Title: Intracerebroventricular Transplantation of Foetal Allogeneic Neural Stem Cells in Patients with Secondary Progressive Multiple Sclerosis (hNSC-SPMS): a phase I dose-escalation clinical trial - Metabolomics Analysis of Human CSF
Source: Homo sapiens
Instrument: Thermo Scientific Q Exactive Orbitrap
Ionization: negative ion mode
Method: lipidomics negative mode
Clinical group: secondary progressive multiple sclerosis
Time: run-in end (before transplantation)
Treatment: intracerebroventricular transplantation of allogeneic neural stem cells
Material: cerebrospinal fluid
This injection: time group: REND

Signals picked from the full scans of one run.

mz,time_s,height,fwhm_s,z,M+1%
659.0266,159,1.1e5,16,-,-
211.1081,159,6.5e4,10,-,-
195.1135,159,6.1e4,16,-,-
202.9869,159,3.9e4,9,-,-
184.0971,159,3.8e4,5,-,-
164.0707,159,2.6e4,7,-,-
493.0685,160,5.3e4,3,-,-
551.1473,160,6.3e4,4,-,-
822.1667,160,5.3e4,4,-,-
159.9747,160,4.9e4,17,-,-
1002.2176,161,9.5e4,4,-,-
683.0927,161,7.4e4,5,-,-
596.1563,161,6.8e4,7,-,-
192.9805,161,4.3e4,6,-,-
579.0684,162,9.9e4,13,-,-
893.1573,162,9.0e4,4,-,-
1000.2568,162,8.1e4,7,-,-
895.1559,162,7.4e4,6,-,-
333.1383,162,6.6e4,7,-,-
157.0972,162,6.3e4,8,-,-
193.0976,162,4.5e4,8,-,-
232.9242,163,1.1e5,5,-,-
274.9720,163,8.2e4,6,-,-
1001.2155,163,7.1e4,9,-,-
311.1691,163,5.1e4,6,-,-
211.1448,163,4.4e4,5,-,-
613.0758,164,9.8e4,16,-,-
461.3962,164,7.5e4,6,-,-
148.8179,164,3.2e4,6,-,-
243.0601,165,9.2e4,8,-,-
313.6568,165,9.0e4,9,-,-
316.0579,165,8.6e4,23,-,-
224.6715,165,5.0e4,8,-,-
179.9040,166,8.8e4,18,-,-
593.4796,166,8.6e4,10,-,-
436.2061,166,7.9e4,18,-,-
433.0283,166,7.4e4,13,-,-
585.0994,166,6.7e4,9,-,-
297.5810,166,6.4e4,9,-,-
243.0356,166,6.2e4,25,-,-
343.0370,166,5.8e4,11,-,-
737.0945,167,1.0e5,5,-,-
152.0049,167,3.8e4,10,-,-
371.1208,167,1.1e5,10,-,-
683.0923,167,1.1e5,3,-,-
1062.1850,167,1.0e5,9,-,-
985.2036,167,9.8e4,14,-,-
311.2956,168,8.0e4,10,-,-
685.1156,169,7.2e4,8,-,-
264.9836,169,4.5e4,9,-,-
146.9649,170,1.1e5,59,-,-
168.0400,170,4.9e4,5,-,-
595.4938,170,1.1e5,12,-,-
337.3117,170,8.1e4,5,-,-
163.0866,170,6.5e4,11,-,-
143.0450,170,6.1e4,4,-,-
212.1289,170,6.0e4,4,-,-
157.0861,170,3.1e4,5,-,-
507.0491,171,1.0e5,13,-,-
461.3858,174,1.1e5,6,-,-
355.0317,174,1.1e5,11,-,-
390.3130,174,1.0e5,18,-,-
226.9867,174,1.0e5,5,-,-
319.0342,174,1.0e5,4,-,-
734.0653,174,9.7e4,15,-,-
546.1158,174,8.3e4,7,-,-
584.0502,174,7.5e4,6,-,-
530.1373,175,1.1e5,13,-,-
511.1176,175,9.8e4,14,-,-
338.9906,175,8.1e4,17,-,-
340.0021,175,5.7e4,7,-,-
551.1474,175,9.9e4,11,-,-
658.1583,175,8.6e4,3,-,-
469.0877,176,1.0e5,3,-,-
297.5814,176,9.3e4,3,-,-
168.0401,176,8.1e4,4,-,-
239.4449,176,6.5e4,11,-,-
747.3874,176,9.4e4,5,-,-
669.1747,176,8.4e4,8,-,-
210.0661,177,9.1e4,4,-,-
343.0531,177,6.0e4,2,-,-
209.1291,177,5.4e4,53,-,-
659.0269,178,1.0e5,4,-,-
655.0663,179,8.4e4,10,-,-
613.0761,179,6.6e4,4,-,-
201.9356,179,3.5e4,5,-,-
221.1293,179,3.3e4,48,-,-
277.1842,179,2.7e4,6,-,-
806.1040,180,7.5e4,10,1,65
425.2768,180,6.5e4,5,-,-
756.1332,180,5.6e4,3,-,-
477.1295,180,5.5e4,5,-,-
164.0821,180,4.5e4,43,-,-
433.0294,180,4.0e4,8,-,-
188.1287,180,3.8e4,49,-,-
226.1445,180,3.5e4,52,-,-
283.7615,180,4.7e4,3,-,-
642.1083,180,3.4e4,7,-,-
571.1120,181,9.0e4,7,1,54
582.1407,181,8.9e4,6,1,57
254.0748,181,3.7e4,2,-,-
225.1243,181,3.3e4,44,-,-
519.8554,181,9.3e4,3,-,-
222.6840,181,6.4e4,9,-,-
772.1171,181,5.4e4,9,-,-
590.0708,181,5.0e4,6,-,-
207.1135,181,4.0e4,44,-,-
895.4053,181,4.0e4,3,-,-
255.0722,181,3.0e4,4,-,-
541.0905,181,2.6e4,6,-,-
375.0248,181,2.5e4,5,-,-
1148.2761,182,9.6e4,4,1,81
539.0931,182,8.2e4,7,-,-
389.0587,182,8.1e4,5,-,-
232.9245,182,7.7e4,4,-,-
479.0721,182,7.0e4,4,-,-
771.1159,182,6.8e4,6,-,-
453.0380,182,6.2e4,5,-,-
1355.2797,182,6.0e4,4,-,-
1357.2777,182,5.7e4,6,-,-
703.1437,182,5.6e4,7,-,-
431.0180,182,4.8e4,5,-,-
693.1240,182,4.8e4,4,-,-
305.9640,182,4.7e4,7,-,-
238.6727,182,4.6e4,5,-,-
317.0188,182,3.5e4,5,-,-
714.0551,182,3.4e4,5,-,-
657.0662,182,3.3e4,11,-,-
176.0822,182,3.1e4,38,-,-
148.8205,182,3.1e4,5,-,-
526.2529,182,2.9e4,7,-,-
238.6776,182,2.8e4,4,-,-
164.8179,183,1.1e5,3,-,-
274.9720,183,9.2e4,5,-,-
657.1407,183,8.8e4,4,1,67
149.1980,183,8.1e4,5,-,-
589.0705,183,7.4e4,9,-,-
148.8179,183,6.1e4,5,-,-
731.1199,183,5.3e4,5,1,58
397.3325,183,4.6e4,8,-,-
681.1491,183,4.4e4,5,-,-
211.0636,183,4.3e4,6,-,-
791.1431,183,3.1e4,5,-,-
130.0399,183,2.4e4,24,-,-
687.1148,183,7.4e4,14,-,-
389.0945,183,7.3e4,5,-,-
269.1511,183,6.1e4,37,-,-
306.9614,183,4.5e4,4,-,-
713.0537,183,4.2e4,18,-,-
222.1246,183,3.8e4,44,-,-
193.0351,183,3.6e4,4,-,-
767.2056,183,3.1e4,6,-,-
321.0626,183,2.5e4,5,-,-
831.0833,184,8.9e4,5,1,70
1343.2041,184,8.5e4,2,1,99
717.1063,184,8.0e4,4,-,-
641.1072,184,7.7e4,6,-,-
1356.2807,184,6.0e4,5,-,-
1359.2768,184,5.7e4,4,-,-
563.1301,184,5.2e4,7,-,-
754.1024,184,5.0e4,2,-,-
163.0607,184,4.5e4,12,-,-
1209.2434,184,4.5e4,6,-,-
656.0681,184,4.0e4,9,-,-
159.9748,184,3.7e4,28,-,-
414.9972,184,3.6e4,6,-,-
885.1143,184,3.3e4,16,-,-
226.0292,185,7.9e4,10,-,-
565.0167,185,4.7e4,12,-,-
1297.3095,185,4.6e4,4,-,-
864.5765,185,4.5e4,5,-,-
600.0613,185,3.0e4,5,-,-
180.1023,185,2.9e4,40,-,-
297.2800,185,3.2e4,9,-,-
449.0614,186,5.6e4,4,-,-
835.1338,186,2.1e4,5,-,-
210.1245,187,1.8e4,32,-,-
279.1719,187,1.5e4,3,-,-
508.0490,188,3.6e4,6,-,-
284.1621,188,1.8e4,31,-,-
750.1435,188,5.5e4,4,-,-
869.1663,188,4.9e4,6,1,68
843.5956,188,4.1e4,5,-,-
688.1148,188,3.8e4,12,-,-
815.1798,188,3.3e4,5,-,-
898.1857,188,3.1e4,5,-,-
816.1804,188,3.0e4,5,-,-
449.0983,188,2.4e4,10,-,-
721.1263,189,6.5e4,3,1,71
327.0943,189,4.7e4,4,-,-
866.5910,189,2.9e4,4,-,-
646.1318,189,2.7e4,9,-,-
284.1700,189,1.9e4,5,-,-
833.1912,189,7.9e4,5,1,80
222.6793,189,5.3e4,3,-,-
387.0615,189,4.3e4,4,-,-
661.1260,189,3.0e4,4,-,-
242.0611,189,2.6e4,3,-,-
688.1458,189,2.2e4,3,-,-
825.1132,189,2.0e4,6,-,-
729.0878,189,2.0e4,6,-,-
208.1087,189,1.9e4,34,-,-
239.4446,189,1.7e4,3,-,-
257.2395,189,1.7e4,3,-,-
262.1562,189,1.6e4,2,-,-
625.1490,189,9.1e4,3,1,58
669.1743,189,7.0e4,8,1,65
655.1614,189,3.8e4,6,-,-
463.0600,189,3.5e4,5,-,-
817.2133,189,2.9e4,7,1,78
663.1240,189,2.6e4,3,-,-
955.1228,189,2.3e4,6,-,-
647.1303,189,2.2e4,8,-,-
953.1238,189,2.0e4,11,-,-
161.0447,189,2.0e4,32,-,-
915.6004,190,4.2e4,6,1,77
886.1125,190,2.8e4,8,-,-
841.2241,190,2.6e4,3,1,71
762.1514,190,5.2e4,3,1,60
827.1407,190,3.9e4,4,-,-
656.1594,190,3.1e4,8,1,63
954.1238,190,2.1e4,16,-,-
204.1140,190,1.8e4,29,-,-
250.1563,190,1.7e4,35,-,-
125.0708,190,1.5e4,4,-,-
797.1270,191,1.1e5,7,-,-
799.1257,191,1.0e5,7,1,61
824.1473,191,7.1e4,8,-,-
761.1506,191,5.5e4,6,-,-
727.1092,191,2.6e4,18,1,72
573.1102,191,1.6e4,4,-,-
819.5952,191,6.1e4,5,1,27
270.1464,191,1.9e4,6,-,-
165.1025,191,1.9e4,34,-,-
167.0898,191,1.8e4,32,-,-
798.1276,192,9.3e4,7,-,-
825.1467,192,6.5e4,8,1,69
234.1249,192,1.8e4,19,-,-
655.0892,192,7.3e4,12,-,-
425.3639,192,3.3e4,9,-,-
609.1538,192,1.7e4,4,-,-
188.0823,192,1.5e4,7,-,-
845.6103,193,3.4e4,5,-,-
522.1026,193,3.2e4,3,-,-
654.1451,193,1.8e4,4,-,-
869.6119,193,1.4e4,2,-,-
789.1463,193,8.5e4,7,-,-
790.1449,193,7.9e4,4,1,70
733.5513,193,3.7e4,4,1,53
669.1426,193,2.8e4,3,-,-
656.0892,193,2.8e4,11,-,-
179.0819,193,2.6e4,38,-,-
609.1178,193,1.5e4,2,-,-
195.1135,194,4.1e4,45,-,-
641.0149,194,2.0e4,4,-,-
877.1463,194,1.6e4,4,-,-
817.1591,194,1.4e4,3,-,-
735.0647,194,1.4e4,2,-,-
242.1398,194,1.2e4,7,-,-
857.0942,194,6.6e4,10,1,79
325.3115,194,2.7e4,10,-,-
439.3795,194,2.1e4,8,-,-
227.1401,194,1.5e4,25,-,-
689.1139,194,1.3e4,2,-,-
213.1241,194,1.3e4,7,-,-
894.2065,195,1.0e5,4,1,73
867.1881,195,8.6e4,3,1,69
877.2172,195,6.3e4,4,-,-
759.5669,195,6.1e4,5,-,-
878.2167,195,5.9e4,4,1,75
827.1739,195,4.1e4,7,1,73
876.1475,195,2.4e4,12,-,-
715.0537,195,2.4e4,9,-,-
957.1545,195,5.5e4,6,1,82
929.1335,195,4.0e4,10,1,84
956.1551,196,5.6e4,7,-,-
714.0538,196,2.9e4,5,-,-
360.9772,196,1.5e4,26,-,-
875.1454,196,2.7e4,12,-,-
267.1718,196,1.5e4,37,-,-
185.0925,196,1.3e4,3,-,-
898.1526,196,2.6e4,8,-,-
747.5668,196,2.2e4,6,-,-
365.0321,196,2.0e4,24,-,-
285.0267,196,1.7e4,23,-,-
393.9633,196,1.6e4,30,-,-
425.0407,196,1.6e4,21,-,-
236.1403,197,2.9e4,35,-,-
220.1091,197,1.5e4,3,-,-
432.1244,197,1.2e4,5,-,-
202.1081,197,1.2e4,5,-,-
784.1129,197,2.7e4,7,-,-
453.3953,197,1.7e4,6,-,-
259.1219,197,1.7e4,5,-,-
270.1464,197,1.2e4,3,-,-
299.0066,198,5.3e4,27,-,-
441.0181,198,2.1e4,26,-,-
271.9410,198,1.8e4,27,-,-
392.9658,198,1.5e4,28,-,-
339.3271,198,7.3e4,4,1,21
228.1603,198,6.1e4,81,-,-
148.0758,198,5.1e4,42,-,-
188.0100,198,2.4e4,26,-,-
262.1562,198,2.0e4,26,-,-
378.9844,198,2.0e4,21,-,-
188.9713,198,1.7e4,28,-,-
198.0767,198,1.6e4,36,-,-
245.1509,198,1.3e4,32,-,-
968.2263,199,3.8e4,3,1,83
189.0068,199,2.7e4,29,-,-
942.2079,199,2.6e4,3,-,-
943.2045,199,2.5e4,3,-,-
838.5618,199,2.1e4,6,-,-
534.3552,199,1.6e4,16,-,-
156.1021,199,1.5e4,75,-,-
400.9989,199,1.4e4,18,-,-
299.0511,199,1.4e4,4,-,-
381.0098,199,1.3e4,3,-,-
267.1355,199,1.2e4,5,-,-
135.0552,199,1.2e4,4,-,-
344.0389,199,3.8e4,28,-,-
814.5620,199,2.6e4,5,-,-
361.0122,199,2.3e4,26,-,-
591.6082,199,2.0e4,3,-,-
223.1086,199,1.6e4,25,-,-
945.2042,199,1.5e4,2,-,-
205.0978,199,1.2e4,22,-,-
283.0290,200,9.7e4,27,-,-
344.9994,200,4.4e4,28,-,-
767.2061,200,3.9e4,6,1,54
224.1404,200,2.6e4,30,-,-
941.2064,200,2.2e4,3,-,-
460.0804,200,1.8e4,4,-,-
647.1307,200,1.6e4,34,-,-
573.1095,200,1.3e4,6,-,-
563.1302,200,4.1e4,5,1,46
653.1438,200,4.1e4,6,1,66
269.0134,200,3.0e4,23,-,-
379.0041,200,2.5e4,26,-,-
676.1273,200,1.8e4,5,-,-
279.1719,200,1.6e4,23,-,-
329.0220,201,3.7e4,26,-,-
171.1132,201,3.6e4,79,-,-
594.6300,201,2.9e4,4,1,62
376.9880,201,2.7e4,25,-,-
206.0932,201,1.3e4,28,-,-
864.5775,201,7.6e4,6,1,49
787.5988,201,3.3e4,5,1,66
764.5578,201,1.7e4,2,-,-
241.1559,201,1.7e4,36,-,-
330.0235,201,1.6e4,17,-,-
201.3223,201,1.4e4,3,-,-
449.0985,201,1.3e4,3,-,-
265.1561,201,1.3e4,15,-,-
175.0870,201,1.2e4,38,-,-
330.9839,201,1.2e4,20,-,-
790.5630,201,3.2e4,3,1,50
191.9834,201,2.9e4,36,-,-
563.4695,201,2.1e4,5,-,-
254.9487,201,1.7e4,22,-,-
219.1136,201,1.6e4,25,-,-
669.1418,201,1.5e4,5,-,-
341.2084,201,1.2e4,4,-,-
896.1921,202,5.4e4,4,-,-
353.3430,202,4.0e4,8,1,28
194.9813,202,2.5e4,30,-,-
922.5809,202,2.0e4,6,-,-
982.5898,202,1.5e4,2,-,-
188.0825,202,1.3e4,15,-,-
156.9801,202,1.1e4,4,-,-
152.0820,202,1.1e4,25,-,-
833.1909,202,8.5e4,6,-,-
802.5618,202,8.1e4,4,1,43
834.1913,202,7.9e4,5,-,-
869.1669,202,7.3e4,4,1,76
835.1898,202,6.9e4,5,1,49
792.5331,202,5.3e4,4,1,63
897.1911,202,4.9e4,5,-,-
898.1877,202,4.9e4,4,1,44
815.1806,202,4.1e4,6,1,68
826.5615,202,3.5e4,5,1,68
843.5520,202,2.6e4,7,1,57
284.9909,202,1.7e4,23,-,-
742.5399,202,1.5e4,4,-,-
253.1559,202,1.3e4,31,-,-
205.1593,202,1.2e4,5,-,-
317.9772,202,1.0e4,4,-,-
819.5517,203,6.3e4,4,1,50
898.5808,203,5.0e4,4,1,43
866.5921,203,4.9e4,5,1,59
345.0344,203,3.2e4,28,-,-
958.5884,203,2.7e4,5,1,60
261.1458,203,2.1e4,72,-,-
185.0926,203,1.4e4,39,-,-
223.1202,203,1.4e4,4,-,-
199.0458,203,1.3e4,25,-,-
272.1508,203,1.3e4,20,-,-
125.0708,203,1.3e4,57,-,-
284.1703,203,1.2e4,15,-,-
533.3525,203,3.9e4,23,-,-
